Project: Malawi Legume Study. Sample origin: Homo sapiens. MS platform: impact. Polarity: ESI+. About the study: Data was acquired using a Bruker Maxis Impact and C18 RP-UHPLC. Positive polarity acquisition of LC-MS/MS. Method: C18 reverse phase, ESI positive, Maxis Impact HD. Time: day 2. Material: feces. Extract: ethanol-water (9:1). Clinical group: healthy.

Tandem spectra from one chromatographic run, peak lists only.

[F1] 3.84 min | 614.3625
{89.059, 999} / {133.087, 967} / {243.151, 800} / {124.082, 500} / {177.113, 462} / {614.366, 419} / {102.067, 387} / {210.111, 349} / {166.088, 344} / {144.078, 338} / {287.164, 333} / {117.089, 295} / {232.136, 285} / {545.964, 236} / {188.117, 226} / {349.341, 226} / {342.050, 215} / {116.083, 210} / {199.128, 210} / {80.057, 204} / {355.014, 199} / {607.365, 199}

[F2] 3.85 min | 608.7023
{177.111, 999} / {89.059, 863} / {133.085, 791} / {124.080, 504} / {155.099, 368} / {199.123, 344} / {180.100, 332} / {80.052, 320} / {221.139, 282} / {303.163, 272} / {243.151, 268} / {265.163, 229} / {87.043, 203} / {175.096, 194} / {107.071, 182} / {301.148, 182} / {156.102, 158} / {134.088, 146} / {606.685, 143} / {168.103, 131} / {146.095, 129} / {286.178, 127}

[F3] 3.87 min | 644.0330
{133.083, 999} / {124.081, 700} / {177.110, 672} / {89.059, 616} / {315.193, 607} / {638.382, 570} / {638.053, 476} / {86.095, 467} / {254.147, 420} / {159.089, 401} / {353.190, 364} / {345.868, 355} / {642.036, 355} / {293.170, 345} / {481.246, 345} / {233.067, 336} / {169.111, 327} / {305.153, 318} / {449.254, 318} / {259.977, 308} / {352.960, 308} / {633.702, 308}

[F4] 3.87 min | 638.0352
{133.085, 999} / {89.058, 958} / {177.111, 658} / {102.069, 444} / {199.127, 214} / {87.046, 201} / {188.104, 201} / {144.073, 198} / {210.119, 185} / {168.108, 175} / {155.098, 166} / {219.115, 163} / {146.093, 156} / {221.137, 153} / {193.128, 150} / {241.095, 150} / {299.137, 134} / {571.331, 134} / {239.150, 131} / {623.682, 128} / {353.167, 121} / {232.122, 115}

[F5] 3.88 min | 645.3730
{89.060, 999} / {133.083, 778} / {177.111, 485} / {232.127, 316} / {166.092, 251} / {643.704, 210} / {257.813, 207} / {87.046, 192} / {102.067, 180} / {210.115, 177} / {223.147, 154} / {643.267, 142} / {221.135, 133} / {379.294, 127} / {236.129, 121} / {243.153, 115} / {299.144, 109} / {190.121, 106} / {527.033, 106} / {159.120, 103} / {298.173, 103} / {309.693, 103}

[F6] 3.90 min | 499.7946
{133.085, 999} / {89.059, 533} / {199.129, 258} / {177.115, 219} / {124.083, 195} / {210.113, 193} / {134.087, 164} / {146.093, 164} / {175.093, 164} / {389.133, 127} / {166.111, 117} / {339.284, 114} / {146.063, 104} / {87.042, 101} / {284.078, 96} / {164.086, 91} / {221.148, 91} / {102.061, 88} / {173.978, 88} / {465.292, 88} / {497.749, 88} / {235.118, 86}

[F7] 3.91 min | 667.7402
{177.111, 999} / {133.085, 582} / {221.139, 469} / {89.059, 454} / {243.154, 310} / {232.131, 306} / {155.098, 279} / {166.091, 248} / {190.117, 239} / {175.093, 230} / {199.128, 211} / {131.069, 208} / {80.052, 175} / {372.060, 144} / {277.814, 138} / {301.158, 135} / {309.188, 135} / {660.743, 135} / {168.109, 132} / {117.087, 129} / {247.097, 126} / {382.069, 126}

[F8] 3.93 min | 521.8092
{133.085, 999} / {177.111, 601} / {89.060, 535} / {80.055, 390} / {102.068, 309} / {155.099, 252} / {124.082, 239} / {144.078, 234} / {188.105, 210} / {254.145, 204} / {90.065, 180} / {196.083, 172} / {184.073, 148} / {193.857, 145} / {221.137, 137} / {265.162, 134} / {298.166, 132} / {163.797, 129} / {210.119, 124} / {117.090, 118} / {146.093, 115} / {263.828, 115}

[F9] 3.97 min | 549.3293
{89.059, 999} / {133.086, 607} / {177.112, 498} / {232.133, 388} / {188.106, 380} / {102.067, 328} / {144.076, 313} / {298.349, 271} / {299.352, 239} / {124.083, 237} / {221.139, 229} / {146.096, 220} / {175.089, 174} / {178.117, 127} / {221.119, 127} / {155.100, 123} / {174.073, 123} / {276.159, 123} / {219.119, 121} / {168.108, 115} / {210.124, 105} / {243.168, 105}

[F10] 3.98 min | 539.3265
{133.086, 999} / {89.060, 731} / {221.144, 558} / {166.090, 433} / {124.080, 369} / {177.109, 279} / {188.104, 271} / {102.069, 231} / {155.102, 194} / {146.095, 144} / {232.128, 138} / {80.057, 135} / {197.106, 125} / {236.133, 112} / {407.172, 112} / {186.123, 109} / {251.792, 106} / {536.619, 104} / {131.071, 98} / {199.094, 98} / {229.829, 93} / {323.837, 93}

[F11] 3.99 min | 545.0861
{133.086, 999} / {89.060, 760} / {155.102, 426} / {102.067, 424} / {177.113, 380} / {124.080, 334} / {146.094, 277} / {80.056, 263} / {166.092, 185} / {178.116, 149} / {87.048, 133} / {298.349, 127} / {243.150, 125} / {221.136, 121} / {265.172, 107} / {111.074, 102} / {415.248, 100} / {189.771, 96} / {515.307, 96} / {429.247, 88} / {439.239, 88} / {262.123, 78}

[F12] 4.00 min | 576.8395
{89.061, 999} / {133.085, 917} / {177.114, 822} / {166.091, 590} / {221.140, 396} / {188.100, 354} / {199.128, 318} / {87.044, 265} / {124.083, 265} / {144.077, 259} / {254.144, 259} / {233.068, 220} / {168.108, 213} / {393.213, 206} / {283.001, 183} / {178.116, 180} / {155.099, 177} / {575.107, 174} / {146.098, 170} / {175.096, 167} / {569.847, 164} / {131.054, 157}

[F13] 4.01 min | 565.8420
{133.087, 999} / {89.060, 730} / {177.114, 559} / {124.081, 467} / {80.054, 330} / {102.069, 320} / {155.103, 311} / {199.128, 277} / {221.139, 211} / {87.043, 207} / {146.094, 194} / {210.118, 173} / {243.151, 140} / {265.168, 135} / {166.093, 100} / {168.111, 100} / {254.151, 93} / {232.133, 89} / {90.066, 79} / {186.120, 75} / {134.087, 68} / {188.107, 61}

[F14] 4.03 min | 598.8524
{89.060, 999} / {133.087, 704} / {166.091, 603} / {177.113, 510} / {155.098, 358} / {102.068, 290} / {210.120, 286} / {188.105, 268} / {232.135, 266} / {144.078, 224} / {265.166, 203} / {598.846, 199} / {168.108, 194} / {221.144, 190} / {351.205, 188} / {124.083, 179} / {276.151, 154} / {207.120, 148} / {287.156, 143} / {369.708, 139} / {236.131, 132} / {117.090, 127}

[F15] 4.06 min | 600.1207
{89.062, 999} / {177.115, 887} / {133.087, 852} / {221.142, 554} / {124.083, 355} / {199.129, 290} / {265.162, 202} / {80.056, 185} / {166.088, 162} / {144.077, 156} / {117.091, 149} / {102.065, 123} / {243.157, 121} / {276.160, 118} / {178.120, 115} / {87.044, 114} / {175.097, 103} / {309.193, 102} / {598.591, 96} / {168.109, 93} / {134.090, 88} / {120.080, 87}

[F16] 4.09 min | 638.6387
{89.061, 999} / {133.087, 923} / {177.114, 797} / {166.094, 579} / {102.069, 395} / {221.140, 373} / {199.130, 322} / {188.106, 242} / {146.097, 241} / {87.047, 178} / {175.095, 171} / {144.077, 169} / {210.118, 149} / {124.080, 141} / {155.100, 134} / {254.146, 128} / {131.072, 126} / {284.188, 126} / {569.315, 110} / {168.110, 100} / {287.178, 100} / {178.118, 98}

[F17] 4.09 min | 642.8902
{133.087, 999} / {89.061, 745} / {177.114, 532} / {221.145, 362} / {243.156, 309} / {124.083, 272} / {155.101, 254} / {102.070, 199} / {199.129, 186} / {87.045, 166} / {146.095, 162} / {265.168, 148} / {166.093, 106} / {80.054, 92} / {144.078, 90} / {175.098, 89} / {210.127, 82} / {232.128, 79} / {193.119, 76} / {117.093, 72} / {254.146, 72} / {188.103, 65}

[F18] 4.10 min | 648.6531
{133.087, 999} / {89.062, 969} / {177.113, 754} / {199.131, 374} / {168.110, 326} / {221.142, 323} / {243.153, 296} / {146.095, 293} / {155.103, 248} / {166.090, 248} / {124.082, 224} / {243.128, 191} / {353.223, 186} / {504.225, 180} / {144.078, 172} / {188.103, 167} / {190.129, 164} / {265.170, 159} / {222.805, 154} / {595.341, 143} / {222.151, 140} / {210.122, 137}

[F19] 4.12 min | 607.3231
{291.174, 999} / {166.089, 845} / {148.078, 447} / {607.322, 338} / {605.306, 288} / {289.163, 213} / {273.162, 152} / {357.156, 146} / {124.083, 115} / {180.107, 107} / {482.216, 100} / {149.085, 95} / {291.141, 94} / {89.059, 85} / {119.089, 85} / {298.135, 85} / {167.088, 78} / {311.145, 74} / {177.115, 66} / {480.219, 66} / {293.179, 65} / {497.027, 65}

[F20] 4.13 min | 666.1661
{133.088, 999} / {89.061, 910} / {177.116, 849} / {221.144, 560} / {102.070, 440} / {124.084, 366} / {155.102, 327} / {199.128, 219} / {265.167, 216} / {80.055, 215} / {87.046, 203} / {243.151, 188} / {190.123, 176} / {168.110, 148} / {188.109, 146} / {212.138, 127} / {146.090, 116} / {622.044, 111} / {353.227, 91} / {131.078, 85} / {117.093, 81} / {144.085, 79}

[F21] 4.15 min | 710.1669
{133.088, 999} / {177.114, 880} / {89.062, 726} / {221.140, 301} / {199.133, 286} / {243.154, 260} / {124.082, 245} / {102.069, 227} / {254.147, 216} / {710.166, 213} / {117.093, 200} / {190.126, 156} / {155.103, 142} / {131.072, 128} / {708.665, 119} / {188.103, 117} / {276.161, 113} / {265.161, 105} / {80.055, 104} / {219.119, 102} / {212.136, 101} / {146.095, 100}

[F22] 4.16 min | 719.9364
{133.088, 999} / {89.062, 819} / {177.115, 666} / {221.141, 249} / {102.069, 236} / {124.083, 234} / {155.101, 200} / {117.093, 189} / {188.107, 178} / {87.045, 165} / {719.926, 164} / {199.130, 157} / {243.159, 156} / {168.112, 151} / {134.092, 126} / {144.081, 121} / {265.169, 119} / {190.122, 115} / {146.096, 110} / {131.076, 104} / {254.150, 102} / {178.115, 89}

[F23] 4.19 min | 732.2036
{133.087, 999} / {89.061, 859} / {177.113, 754} / {221.140, 597} / {199.130, 441} / {155.101, 414} / {87.046, 326} / {124.080, 301} / {265.168, 267} / {102.069, 232} / {80.055, 220} / {146.095, 210} / {353.214, 203} / {117.092, 154} / {178.116, 140} / {243.155, 132} / {168.109, 125} / {210.119, 116} / {107.072, 113} / {251.084, 98} / {188.098, 94} / {730.692, 92}

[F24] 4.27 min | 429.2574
{429.258, 999} / {384.655, 69} / {102.065, 66} / {324.974, 66} / {146.093, 60} / {221.140, 60} / {232.188, 58} / {327.219, 58} / {240.113, 56} / {169.104, 54} / {175.094, 54} / {335.908, 54} / {398.484, 54} / {291.128, 52} / {396.823, 51} / {136.916, 49} / {168.082, 49} / {232.868, 49} / {213.161, 47} / {215.021, 45} / {120.080, 43} / {84.042, 41}

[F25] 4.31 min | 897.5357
{133.085, 999} / {89.059, 778} / {177.110, 485} / {221.137, 356} / {87.043, 263} / {124.080, 255} / {265.164, 191} / {199.124, 174} / {117.090, 151} / {309.189, 137} / {190.120, 101} / {896.018, 101} / {161.118, 100} / {894.765, 100} / {102.066, 95} / {146.092, 95} / {243.149, 94} / {178.115, 87} / {353.211, 85} / {895.772, 84} / {131.069, 83} / {113.059, 73}

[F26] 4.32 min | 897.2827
{133.084, 999} / {89.059, 817} / {177.109, 636} / {221.136, 349} / {265.160, 330} / {155.097, 181} / {87.042, 178} / {199.123, 166} / {168.105, 150} / {243.152, 150} / {124.079, 148} / {146.094, 140} / {102.067, 137} / {131.068, 123} / {90.059, 116} / {212.134, 116} / {134.085, 105} / {166.088, 104} / {529.318, 99} / {178.111, 97} / {243.118, 90} / {287.174, 85}

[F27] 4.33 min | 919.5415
{133.084, 999} / {89.058, 963} / {177.110, 844} / {221.132, 401} / {265.160, 321} / {87.042, 258} / {124.079, 245} / {917.780, 245} / {243.147, 221} / {102.065, 208} / {199.123, 203} / {918.029, 199} / {80.053, 189} / {117.089, 179} / {155.099, 161} / {146.094, 153} / {917.032, 139} / {441.269, 135} / {916.797, 133} / {917.304, 128} / {309.192, 123} / {188.103, 121}

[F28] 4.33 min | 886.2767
{133.085, 999} / {177.108, 743} / {89.059, 637} / {117.089, 539} / {265.161, 379} / {243.149, 324} / {287.173, 301} / {309.186, 279} / {168.104, 270} / {199.124, 270} / {175.093, 258} / {102.066, 233} / {221.131, 227} / {212.128, 204} / {159.101, 175} / {87.041, 166} / {146.090, 146} / {622.012, 141} / {350.170, 138} / {564.350, 138} / {869.877, 138} / {124.080, 129}

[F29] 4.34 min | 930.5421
{133.083, 999} / {89.057, 675} / {177.108, 577} / {221.134, 412} / {243.145, 358} / {146.092, 274} / {265.160, 243} / {87.041, 203} / {309.182, 183} / {199.121, 180} / {168.102, 176} / {929.032, 165} / {117.087, 132} / {928.029, 120} / {927.784, 119} / {161.113, 118} / {928.775, 116} / {234.141, 109} / {928.754, 108} / {134.085, 106} / {155.096, 106} / {287.168, 102}

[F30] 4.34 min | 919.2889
{133.082, 999} / {89.058, 799} / {177.107, 539} / {221.135, 327} / {243.146, 252} / {265.159, 238} / {87.041, 230} / {146.092, 187} / {175.092, 181} / {219.119, 127} / {117.088, 125} / {917.269, 122} / {917.022, 121} / {179.127, 118} / {190.116, 118} / {144.075, 115} / {80.052, 108} / {199.121, 108} / {210.120, 107} / {245.142, 101} / {327.188, 98} / {397.240, 89}

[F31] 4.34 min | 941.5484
{133.084, 999} / {89.057, 936} / {177.108, 721} / {221.134, 571} / {124.078, 332} / {80.055, 286} / {117.092, 274} / {199.121, 260} / {940.023, 250} / {939.293, 230} / {243.147, 207} / {939.032, 207} / {87.043, 196} / {265.157, 179} / {155.096, 175} / {157.083, 153} / {161.117, 151} / {134.086, 148} / {166.084, 142} / {102.066, 136} / {315.194, 133} / {175.094, 127}

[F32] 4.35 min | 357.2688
{357.270, 999} / {201.158, 121} / {135.113, 88} / {161.128, 67} / {247.161, 55} / {195.135, 52} / {147.111, 51} / {216.177, 44} / {207.132, 42} / {95.084, 42} / {257.226, 38} / {167.105, 37} / {215.176, 36} / {145.099, 34} / {261.179, 33} / {133.097, 32} / {163.142, 29} / {99.043, 29} / {189.159, 29} / {119.082, 28} / {149.131, 27} / {222.150, 27}

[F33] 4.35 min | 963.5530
{133.082, 999} / {89.058, 676} / {177.107, 573} / {963.542, 379} / {221.134, 377} / {102.064, 304} / {960.797, 304} / {397.251, 278} / {243.145, 269} / {87.043, 250} / {146.085, 245} / {168.102, 239} / {962.034, 228} / {155.098, 209} / {265.154, 207} / {398.267, 183} / {199.118, 179} / {960.534, 170} / {80.054, 157} / {117.087, 155} / {192.098, 142} / {190.117, 134}

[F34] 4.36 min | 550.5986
{133.082, 999} / {89.057, 985} / {124.077, 629} / {177.107, 629} / {102.065, 421} / {146.090, 394} / {80.052, 274} / {221.132, 219} / {199.120, 200} / {155.095, 183} / {87.041, 179} / {168.103, 177} / {166.086, 122} / {529.202, 100} / {144.073, 96} / {190.115, 89} / {188.098, 78} / {210.112, 77} / {90.061, 76} / {117.087, 72} / {511.195, 56} / {265.153, 56}

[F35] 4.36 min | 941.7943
{357.268, 999} / {221.133, 799} / {133.082, 620} / {177.107, 594} / {89.056, 534} / {243.142, 486} / {117.088, 373} / {199.117, 298} / {87.043, 295} / {263.138, 274} / {940.005, 271} / {188.097, 248} / {309.175, 242} / {124.076, 239} / {285.841, 209} / {939.796, 200} / {265.160, 185} / {212.131, 176} / {155.095, 173} / {168.102, 173} / {175.086, 170} / {159.102, 161}

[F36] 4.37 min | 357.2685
{357.269, 999} / {135.113, 110} / {161.128, 100} / {201.160, 80} / {275.191, 75} / {147.114, 65} / {215.172, 48} / {181.118, 45} / {163.142, 43} / {175.147, 42} / {257.220, 41} / {207.134, 39} / {247.159, 36} / {339.261, 35} / {119.083, 34} / {193.119, 33} / {83.084, 28} / {95.081, 28} / {149.126, 27} / {217.197, 27} / {321.249, 27} / {195.133, 27}

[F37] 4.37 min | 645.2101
{133.082, 999} / {89.057, 890} / {177.108, 620} / {124.078, 401} / {102.065, 313} / {146.091, 277} / {221.132, 269} / {87.042, 238} / {80.052, 190} / {155.096, 184} / {199.120, 178} / {168.103, 175} / {166.087, 133} / {117.088, 119} / {265.156, 99} / {134.087, 90} / {188.096, 89} / {190.116, 84} / {210.112, 75} / {144.072, 73} / {243.149, 71} / {232.124, 71}

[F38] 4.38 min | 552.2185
{133.083, 999} / {89.058, 823} / {102.066, 719} / {177.109, 576} / {550.620, 576} / {124.078, 502} / {529.204, 389} / {80.053, 329} / {146.091, 289} / {413.227, 244} / {155.097, 232} / {221.133, 214} / {511.195, 194} / {87.042, 192} / {199.121, 180} / {166.088, 145} / {493.184, 145} / {395.218, 132} / {431.237, 114} / {414.231, 93} / {144.073, 88} / {243.146, 88}

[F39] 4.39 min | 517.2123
{89.058, 999} / {133.083, 926} / {102.066, 485} / {177.109, 477} / {124.079, 323} / {80.052, 285} / {142.935, 241} / {87.043, 210} / {146.091, 209} / {144.073, 181} / {221.136, 179} / {517.215, 140} / {188.096, 124} / {232.124, 101} / {168.102, 97} / {131.066, 95} / {190.116, 91} / {219.114, 90} / {155.101, 77} / {175.081, 71} / {139.050, 70} / {166.086, 61}

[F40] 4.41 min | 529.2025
{133.084, 999} / {89.058, 926} / {124.078, 562} / {177.109, 533} / {102.066, 527} / {80.053, 321} / {146.091, 303} / {155.098, 176} / {168.104, 172} / {166.087, 148} / {87.042, 147} / {221.136, 136} / {199.121, 116} / {144.073, 109} / {188.101, 82} / {134.088, 81} / {111.071, 73} / {178.112, 59} / {210.110, 57} / {243.148, 54} / {164.102, 53} / {131.065, 51}

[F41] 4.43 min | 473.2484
{357.272, 999} / {358.277, 279} / {431.268, 104} / {375.285, 84} / {289.210, 80} / {149.128, 67} / {207.133, 67} / {275.192, 67} / {376.280, 67} / {133.083, 66} / {449.279, 61} / {166.089, 59} / {359.280, 55} / {95.084, 54} / {261.181, 53} / {167.100, 46} / {276.137, 43} / {89.054, 42} / {155.100, 42} / {163.148, 42} / {175.142, 42} / {313.669, 42}

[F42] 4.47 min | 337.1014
{337.098, 999} / {311.091, 132} / {302.094, 86} / {156.891, 52} / {231.811, 51} / {248.799, 48} / {272.733, 44} / {301.137, 44} / {305.193, 44} / {315.897, 44} / {235.090, 41} / {255.165, 39} / {320.191, 39} / {132.079, 38} / {169.002, 33} / {135.003, 32} / {299.288, 32} / {300.998, 32} / {210.123, 30} / {223.098, 30} / {254.083, 29} / {289.003, 29}

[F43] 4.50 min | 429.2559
{429.257, 999} / {413.294, 90} / {383.022, 65} / {262.100, 63} / {325.159, 63} / {140.149, 61} / {300.917, 58} / {425.729, 58} / {325.089, 54} / {149.097, 51} / {304.183, 51} / {326.076, 49} / {380.863, 49} / {387.179, 49} / {115.073, 48} / {324.320, 48} / {248.012, 46} / {348.860, 46} / {83.087, 44} / {119.083, 44} / {384.009, 44} / {106.051, 43}

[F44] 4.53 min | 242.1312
{242.132, 999} / {224.121, 786} / {233.125, 402} / {170.077, 183} / {196.091, 180} / {239.099, 151} / {231.141, 118} / {165.072, 103} / {215.117, 103} / {163.062, 100} / {183.043, 100} / {217.080, 100} / {93.066, 98} / {171.006, 95} / {178.978, 92} / {193.035, 92} / {94.072, 89} / {145.015, 89} / {160.916, 89} / {176.960, 89} / {203.099, 89} / {225.164, 89}

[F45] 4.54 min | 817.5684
{355.258, 999} / {373.268, 501} / {356.262, 250} / {817.571, 195} / {374.272, 110} / {799.565, 75} / {391.273, 48} / {245.149, 46} / {213.163, 41} / {337.249, 41}

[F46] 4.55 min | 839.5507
{431.270, 999} / {839.552, 290} / {432.273, 280} / {355.258, 106} / {449.280, 56} / {356.261, 53} / {433.277, 45}

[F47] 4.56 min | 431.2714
{431.270, 999} / {356.262, 47} / {377.243, 37} / {355.252, 35} / {413.300, 32} / {147.112, 32} / {411.214, 24} / {413.257, 23} / {428.457, 23} / {117.072, 20} / {378.754, 17} / {298.031, 16} / {369.305, 16} / {376.996, 16} / {119.083, 16} / {145.099, 16} / {371.105, 16} / {380.242, 16} / {155.085, 15} / {377.724, 15} / {141.018, 15} / {144.100, 14}

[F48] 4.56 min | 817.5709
{355.258, 999} / {373.268, 789} / {817.568, 273} / {356.261, 256} / {374.275, 228} / {213.159, 114} / {799.548, 58} / {313.216, 57} / {391.275, 55} / {373.224, 53} / {227.175, 50} / {168.113, 50} / {247.164, 50} / {254.198, 44} / {243.150, 43} / {245.144, 41}

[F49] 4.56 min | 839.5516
{431.272, 999} / {432.272, 227} / {839.549, 210} / {837.238, 198} / {355.250, 100} / {427.314, 82} / {144.074, 77} / {373.262, 77} / {133.079, 65} / {433.278, 62} / {298.176, 56} / {457.085, 55} / {365.146, 52} / {449.279, 51} / {836.442, 50} / {748.382, 48} / {306.130, 46} / {623.674, 46} / {837.590, 43} / {378.320, 42} / {314.226, 41} / {503.768, 41}

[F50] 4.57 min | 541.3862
{117.089, 999} / {175.131, 355} / {115.073, 268} / {441.330, 261} / {162.111, 217} / {233.173, 184} / {411.214, 155} / {99.082, 140} / {124.078, 127} / {89.057, 111} / {118.094, 102} / {442.327, 100} / {457.140, 94} / {506.277, 86} / {131.070, 82} / {145.049, 77} / {153.082, 77} / {508.317, 77} / {348.186, 73} / {349.285, 73} / {101.068, 71} / {400.252, 71}

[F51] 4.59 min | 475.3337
{475.334, 999} / {145.019, 117} / {400.917, 76} / {446.116, 76} / {204.142, 72} / {287.138, 72} / {383.128, 72} / {457.313, 72} / {149.008, 69} / {160.921, 69} / {123.061, 67} / {205.076, 67} / {123.090, 65} / {261.176, 65} / {373.249, 65} / {391.102, 65} / {454.303, 62} / {220.048, 60} / {298.214, 60} / {442.137, 60} / {91.035, 57} / {339.283, 57}

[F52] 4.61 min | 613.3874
{383.325, 999} / {384.331, 238} / {365.319, 157} / {401.322, 155} / {127.110, 153} / {133.082, 97} / {163.150, 81} / {577.385, 76} / {215.174, 72} / {146.090, 64} / {175.102, 64} / {144.073, 62} / {364.313, 62} / {401.271, 61} / {402.344, 60} / {175.079, 59} / {219.122, 59} / {203.175, 58} / {89.059, 55} / {560.348, 55} / {611.278, 55} / {162.131, 53}

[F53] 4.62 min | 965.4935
{965.495, 999} / {507.124, 236} / {445.128, 105} / {331.092, 81} / {962.479, 70} / {508.129, 51} / {963.501, 51} / {962.995, 49} / {427.114, 37} / {481.077, 35} / {85.028, 33} / {129.056, 30} / {500.741, 27} / {525.132, 25} / {332.101, 22} / {299.066, 20} / {428.122, 19} / {889.448, 19} / {423.359, 19} / {587.353, 19} / {481.361, 18} / {733.308, 17}

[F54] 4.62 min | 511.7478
{500.238, 999} / {500.741, 594} / {501.243, 142} / {279.034, 134} / {481.082, 132} / {511.748, 95} / {335.023, 79} / {501.747, 74} / {491.237, 64} / {261.027, 43}

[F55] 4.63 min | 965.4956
{965.494, 999} / {507.124, 180} / {331.097, 96} / {445.124, 90} / {508.130, 87} / {962.991, 62} / {963.496, 55} / {415.110, 47} / {962.486, 46} / {489.119, 38} / {427.109, 31} / {963.980, 31} / {279.039, 30} / {446.126, 23} / {525.130, 23} / {185.042, 22} / {500.237, 22} / {299.065, 20} / {395.045, 20} / {962.921, 20} / {963.435, 19} / {507.050, 19}

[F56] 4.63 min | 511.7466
{500.239, 999} / {500.744, 637} / {501.240, 211} / {279.033, 142} / {481.081, 120} / {511.752, 86} / {335.021, 70} / {261.024, 61} / {189.160, 55} / {189.007, 48} / {482.087, 43}

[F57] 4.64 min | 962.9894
{507.124, 999} / {331.096, 599} / {445.127, 367} / {962.992, 234} / {427.113, 205} / {415.117, 153} / {733.308, 94} / {349.107, 92} / {508.119, 89} / {446.127, 84} / {85.028, 81} / {616.606, 80} / {939.363, 75} / {391.113, 72} / {831.455, 72} / {501.242, 70} / {186.020, 67} / {746.579, 67} / {447.141, 65} / {500.236, 65} / {929.940, 65} / {273.049, 64}

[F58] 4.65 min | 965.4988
{965.498, 999} / {507.127, 298} / {445.126, 186} / {331.099, 142} / {525.133, 114} / {446.129, 90} / {508.119, 52} / {161.130, 49} / {427.126, 45} / {415.115, 43} / {963.483, 43} / {489.121, 37} / {391.129, 36} / {962.978, 34} / {187.142, 29} / {295.256, 29} / {343.064, 29} / {614.979, 29} / {587.245, 27} / {611.259, 27} / {368.242, 26} / {962.482, 26}

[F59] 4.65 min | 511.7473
{500.240, 999} / {500.742, 660} / {481.086, 148} / {491.242, 122} / {501.239, 120} / {511.748, 108} / {279.036, 102} / {501.746, 85} / {229.190, 78} / {500.160, 62} / {192.038, 59} / {149.131, 50} / {161.126, 49} / {501.186, 49} / {213.163, 46} / {201.180, 44} / {161.007, 43} / {292.967, 43} / {381.305, 43} / {468.539, 42} / {381.079, 41} / {483.700, 41}

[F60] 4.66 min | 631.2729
{631.270, 999} / {365.132, 996} / {629.253, 862} / {347.124, 571} / {180.095, 311} / {222.041, 254} / {240.047, 254} / {221.135, 207} / {382.120, 204} / {329.110, 200} / {133.085, 194} / {254.071, 194} / {400.127, 187} / {399.115, 184} / {177.107, 180} / {363.123, 180} / {89.060, 174} / {303.159, 167} / {506.185, 167} / {366.138, 164} / {383.120, 147} / {629.345, 140}

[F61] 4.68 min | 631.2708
{631.268, 999} / {629.254, 652} / {365.127, 509} / {347.121, 420} / {133.085, 302} / {508.212, 283} / {188.100, 252} / {222.032, 185} / {506.202, 185} / {345.108, 176} / {155.095, 165} / {377.130, 165} / {303.174, 145} / {299.127, 140} / {341.118, 137} / {180.100, 134} / {359.122, 131} / {509.221, 126} / {367.141, 123} / {363.119, 120} / {224.057, 118} / {302.162, 118}

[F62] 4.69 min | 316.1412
{180.098, 999} / {149.057, 650} / {303.161, 368} / {240.057, 216} / {124.075, 192} / {204.026, 176} / {258.063, 168} / {181.098, 163} / {242.068, 157} / {228.052, 128} / {105.033, 120} / {301.164, 115} / {158.031, 112} / {121.088, 109} / {196.061, 109} / {180.054, 104} / {110.071, 99} / {145.101, 96} / {166.084, 96} / {224.057, 96} / {95.081, 91} / {120.083, 85}

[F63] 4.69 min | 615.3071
{615.305, 999} / {313.148, 976} / {613.287, 511} / {383.326, 393} / {202.081, 317} / {511.196, 254} / {311.130, 229} / {325.149, 204} / {365.314, 175} / {413.233, 164} / {314.145, 142} / {326.154, 142} / {303.162, 139} / {161.132, 129} / {281.164, 117} / {384.334, 110} / {490.231, 105} / {493.195, 104} / {602.761, 104} / {367.162, 100} / {313.108, 87} / {491.217, 82}
